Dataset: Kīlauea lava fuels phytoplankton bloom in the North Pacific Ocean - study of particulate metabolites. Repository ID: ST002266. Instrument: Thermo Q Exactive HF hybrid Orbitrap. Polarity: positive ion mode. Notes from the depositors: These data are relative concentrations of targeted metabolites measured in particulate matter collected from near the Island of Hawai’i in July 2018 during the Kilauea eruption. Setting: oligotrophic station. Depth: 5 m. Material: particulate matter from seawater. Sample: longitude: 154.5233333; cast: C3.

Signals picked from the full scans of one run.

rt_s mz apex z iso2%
46 94.5460 1.0e6 - -
46 397.0196 9.8e5 - -
46 152.0706 2.2e6 - -
46 254.9868 1.2e6 1 56
46 244.9581 1.1e6 1 -
46 118.0352 9.4e5 - -
47 151.0615 2.5e6 - -
47 155.0815 9.0e6 1 -
47 138.0550 1.4e7 1 -
47 158.1176 1.3e6 - -
48 157.0972 2.7e6 1 -
48 201.1234 2.0e6 1 -
48 329.1345 1.7e6 1 -
49 169.0721 9.3e5 - -
50 170.1176 3.1e6 1 -
50 212.1394 2.2e6 1 -
50 251.9400 8.8e5 - -
51 142.9386 2.1e6 - -
51 124.0414 2.2e6 - -
51 160.1333 1.9e6 1 -
52 246.0974 1.9e6 1 -
52 112.0509 1.3e6 - -
52 153.0738 2.4e7 1 -
52 171.0844 2.1e7 1 -
52 154.0772 2.1e6 - -
52 172.0878 1.8e6 - -
52 190.1439 1.0e6 - -
53 193.0894 1.7e7 1 4
53 166.0863 7.1e6 1 -
53 131.0704 4.0e6 1 -
53 133.0991 3.6e6 1 -
53 204.1232 2.5e6 1 -
53 95.0497 1.9e6 - -
53 158.1177 1.7e6 - -
53 259.1290 1.3e7 1 -
53 347.1452 3.9e6 1 -
53 124.0396 2.7e6 1 -
53 271.1290 2.1e6 1 -
54 329.1346 6.0e6 1 -
54 245.0989 2.6e6 2 -
54 139.0503 2.0e6 - -
54 136.0619 1.5e7 1 -
54 214.0647 2.4e6 1 -
54 189.0049 2.2e6 - -
54 167.0229 1.7e6 - -
54 204.0657 1.2e6 1 13
54 227.0816 1.1e6 - -
54 202.0326 1.0e6 - -
54 303.1552 1.0e6 1 -
54 186.0550 9.2e5 - -
54 232.0606 9.2e5 - -
55 152.0567 4.5e7 1 -
55 173.0785 9.6e6 1 -
55 174.0387 6.6e6 1 -
55 169.0357 1.9e6 - -
55 151.0966 1.4e6 - -
55 285.1446 4.1e6 1 -
58 180.1019 7.3e6 1 -
58 182.0812 2.4e6 1 -
59 357.1657 1.5e6 1 -
61 186.1125 9.2e5 1 -
61 260.1129 5.5e6 1 -
61 121.0399 2.4e6 1 -
61 139.0502 1.5e6 1 -
62 268.1040 2.1e6 1 -
63 217.1046 9.6e6 1 -
63 195.1228 1.5e6 1 -
64 137.0458 8.8e6 1 -
64 168.0516 2.5e6 1 -
66 164.0567 1.9e6 1 -
67 174.1365 2.5e6 1 -
67 128.1311 1.3e6 1 -
68 166.0863 3.1e6 1 -
68 120.0810 2.5e6 1 -
69 95.0496 2.0e6 - -
70 285.1445 3.1e6 1 -
72 95.0496 2.0e6 - -
73 157.0836 4.7e6 1 -
73 135.1016 1.4e6 1 -
76 95.0496 2.4e6 - -
77 194.1177 2.0e6 1 -
78 261.1310 2.8e6 1 -
78 239.1490 1.9e6 1 -
78 124.0413 9.9e5 - -
79 100.0762 1.5e6 1 -
82 124.0415 9.4e5 - -
82 95.0497 2.1e6 - -
83 95.0496 1.9e6 - -
86 124.0413 9.2e5 - -
86 95.0496 1.9e6 - -
89 172.9564 9.1e5 1 31
91 95.0496 1.9e6 - -
93 113.9640 2.3e6 - -
94 95.0496 2.3e6 - -
95 158.9614 1.8e6 - -
97 114.0916 9.7e5 1 -
98 300.2017 1.4e6 1 -
98 305.1571 1.1e6 1 -
104 95.0496 2.1e6 - -
104 98.5125 1.0e6 - -
105 171.9930 9.5e5 - -
106 182.9852 1.2e6 - -
116 191.0894 1.0e6 1 -
116 208.1161 1.0e6 1 -
117 188.0706 1.1e6 1 -
117 205.0972 1.0e6 1 -
117 95.0496 2.3e6 - -
121 120.0238 9.5e5 - -
123 149.0234 1.1e6 1 -
125 95.0496 2.2e6 - -
126 344.2281 1.6e6 1 2
130 120.0238 9.3e5 - -
140 120.0238 9.6e5 - -
142 148.1058 5.8e7 1 1
142 165.1325 1.0e7 1 1
142 149.1093 6.2e6 1 -
142 166.1359 1.2e6 1 -
142 147.0996 4.6e6 - -
144 120.0238 9.9e5 - -
147 120.0238 9.7e5 - -
148 120.0238 1.0e6 - -
157 178.1339 1.6e6 1 -
158 120.0238 9.7e5 - -
163 214.0895 4.1e7 1 5
163 95.0496 3.0e6 1 -
163 141.0005 1.3e6 - -
164 158.0270 2.1e6 1 -
165 120.0238 9.7e5 - -
167 120.0238 1.0e6 - -
167 388.2542 1.1e6 1 -
169 120.0238 1.0e6 - -
171 120.0238 9.9e5 1 -
175 120.0238 1.0e6 - -
184 120.0238 9.5e5 1 -
185 95.0496 2.1e6 - -
190 120.0238 9.7e5 - -
196 120.0238 9.2e5 - -
218 432.2806 1.0e6 1 3
226 199.9880 1.2e6 - -
229 199.9880 1.1e6 - -
231 199.9880 1.2e6 - -
234 95.0496 1.3e6 - -
235 199.9879 1.2e6 - -
236 95.0496 1.2e6 - -
239 95.0496 1.2e6 - -
240 199.9879 1.1e6 - -
241 95.0496 1.1e6 - -
247 199.9879 1.2e6 - -
250 95.0496 1.1e6 - -
252 199.9879 1.2e6 - -
255 383.1531 3.3e6 1 3
259 199.9879 1.2e6 1 -
260 95.0496 9.9e5 - -
261 95.0496 9.6e5 - -
263 199.9879 1.2e6 - -
276 199.9880 1.2e6 - -
277 95.0496 1.2e6 - -
281 199.9879 1.3e6 - -
281 95.0496 1.0e6 - -
282 199.9879 1.2e6 - -
282 95.0496 1.0e6 - -
286 199.9879 1.2e6 - -
298 181.1019 8.0e6 1 2
298 134.0903 1.9e6 1 7
298 135.0966 1.3e6 1 -
298 133.0841 1.1e6 1 15
298 171.5679 9.7e5 2 -
298 151.0547 9.6e5 2 -
298 180.0958 9.7e5 - -
299 199.9879 1.1e6 - -
302 199.9879 1.2e6 - -
309 199.9879 1.1e6 - -
310 199.9879 1.2e6 - -
318 199.9879 1.2e6 - -
320 199.9879 1.1e6 - -
323 199.9879 1.1e6 - -
326 199.9879 1.1e6 - -
340 199.9879 1.1e6 - -
349 143.0396 2.1e6 - -
368 199.9879 1.0e6 - -
373 200.1465 1.4e6 - -
373 199.9880 1.0e6 - -
376 97.9918 3.9e6 - -
377 154.9902 4.5e6 - -
392 199.9879 9.9e5 - -
420 94.0456 2.5e6 - -
422 167.0128 8.9e6 - -
422 199.9880 9.7e5 - -
440 164.0669 1.9e6 - -
458 246.2428 2.4e6 - -
463 145.0352 2.5e6 - -
466 188.0618 2.3e6 1 2
476 255.1591 1.3e6 1 -
478 226.1801 1.4e6 1 -
478 244.1908 1.1e6 1 -
482 102.0342 2.3e7 - -
497 182.1360 1.3e6 - -
511 123.0405 1.5e6 1 -
514 139.0179 1.1e7 - -
517 102.5359 2.0e6 - -
527 123.0405 1.4e6 - -
533 274.2741 1.1e6 1 -
539 314.1850 1.5e6 1 5
543 208.0394 3.2e6 1 -
543 180.0444 2.5e6 - -
543 173.0302 1.3e6 - -
544 274.2738 6.2e7 1 1
544 111.0394 4.8e6 1 3
544 110.0203 6.7e6 - -
545 230.2479 2.4e6 1 1
555 290.2689 1.1e6 1 -
562 272.2584 8.9e5 1 -
575 123.0405 1.1e6 - -
576 415.2115 9.7e5 1 4
591 123.0405 1.1e6 - -
596 122.5473 1.4e7 - -
609 123.0405 1.0e6 - -
609 302.3053 2.6e6 1 2
612 123.0405 1.0e6 - -
615 277.1798 1.3e6 1 -
629 123.0489 1.6e6 - -
657 313.1435 2.6e6 1 2
657 149.0234 1.5e6 1 -
671 198.0106 2.2e6 - -
703 270.2791 1.5e6 1 -
715 425.2874 1.2e6 1 4
718 111.0206 9.8e5 - -
739 123.0405 8.9e5 1 -
785 338.3417 8.8e5 1 3
856 118.0654 6.1e6 1 -
856 171.1491 9.6e5 1 -
866 537.5357 1.7e6 1 7
887 565.5670 1.2e6 1 7
894 663.4538 1.3e6 1 11
1044 100.0761 1.8e6 1 -
1044 214.0895 1.7e7 1 4
1044 118.0654 4.2e6 1 -
1044 171.1491 2.1e6 1 -
1077 144.9821 2.1e7 - -
1077 146.9803 9.6e6 - -
